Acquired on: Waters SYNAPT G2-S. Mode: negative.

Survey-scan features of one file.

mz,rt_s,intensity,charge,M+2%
152.045,25,1.3e2,-,-
354.203,28,1.6e2,-,-
361.158,36,3.2e2,-,-
281.106,36,2.4e2,-,-
292.985,36,1.6e2,-,-
473.268,36,1.5e2,-,-
279.126,39,3.2e2,-,-
323.152,39,2.5e2,-,-
253.087,39,2.3e2,-,-
367.171,39,1.6e2,-,-
209.088,39,1.4e2,-,-
227.133,42,2.1e2,-,-
251.133,42,2.1e2,-,-
293.140,42,1.7e2,-,-
354.212,45,3.1e2,-,-
295.155,45,2.5e2,-,-
309.204,45,2.2e2,-,-
321.169,45,2.1e2,-,-
443.286,45,1.8e2,-,-
421.181,45,1.7e2,-,-
311.221,48,3.2e2,-,-
281.142,48,2.7e2,-,-
223.140,48,2.4e2,-,-
225.154,48,2.1e2,-,-
377.154,51,2.1e2,-,-
128.939,51,1.9e2,-,-
117.940,54,1.8e2,-,-
395.157,54,1.5e2,-,-
84.951,54,1.5e2,-,-
215.171,54,1.4e2,-,-
181.023,54,1.2e2,-,-
295.178,57,3.0e2,-,-
529.280,57,2.7e2,-,-
250.149,57,2.4e2,-,-
214.023,57,1.3e2,-,-
293.212,62,1.7e2,-,-
156.884,62,1.4e2,-,-
189.941,65,2.1e2,-,-
185.019,65,1.9e2,-,-
354.139,65,1.6e2,-,-
253.084,65,1.6e2,-,-
159.903,65,1.5e2,-,-
290.141,65,1.5e2,-,-
792.440,65,1.4e2,-,-
113.937,65,1.3e2,-,-
135.056,65,1.1e2,-,-
258.058,68,2.5e2,-,-
238.076,68,2.0e2,-,-
585.334,68,1.9e2,-,-
213.119,68,1.2e2,-,-
357.218,68,1.2e2,-,-
469.265,71,2.8e2,-,-
286.145,71,2.4e2,-,-
357.150,71,2.2e2,-,-
963.577,71,1.8e2,-,-
348.949,71,1.7e2,-,-
297.020,71,1.6e2,-,-
146.995,71,1.5e2,-,-
157.096,71,1.4e2,-,-
243.183,71,1.4e2,-,-
210.047,74,3.0e2,-,-
350.121,74,2.1e2,-,-
210.890,74,2.1e2,-,-
182.018,74,1.7e2,-,-
228.804,74,1.7e2,-,-
179.044,74,1.6e2,-,-
208.068,74,1.5e2,-,-
235.068,74,1.3e2,-,-
383.133,74,1.2e2,-,-
190.020,77,2.0e2,-,-
131.004,77,1.8e2,-,-
229.956,77,1.7e2,-,-
184.034,77,1.5e2,-,-
227.036,77,1.4e2,-,-
805.346,80,3.2e2,1,-
243.162,80,2.2e2,-,-
255.063,80,2.2e2,-,-
251.169,80,2.0e2,-,-
347.109,80,1.4e2,-,-
269.177,80,1.4e2,-,-
483.280,83,2.4e2,-,-
950.605,83,2.1e2,-,-
239.070,83,2.0e2,-,-
260.110,83,1.5e2,-,-
344.130,86,2.3e2,-,-
143.998,86,1.9e2,-,-
156.990,86,1.8e2,-,-
194.913,86,1.6e2,-,-
338.203,86,1.3e2,-,-
565.291,91,2.4e2,-,-
250.147,91,2.3e2,-,-
209.053,91,1.9e2,-,-
160.985,91,1.9e2,-,-
222.046,91,1.6e2,-,-
505.312,91,1.2e2,-,-
185.089,94,2.5e2,-,-
249.035,94,2.1e2,-,-
395.252,94,2.0e2,-,-
209.089,94,1.7e2,-,-
338.119,94,1.6e2,-,-
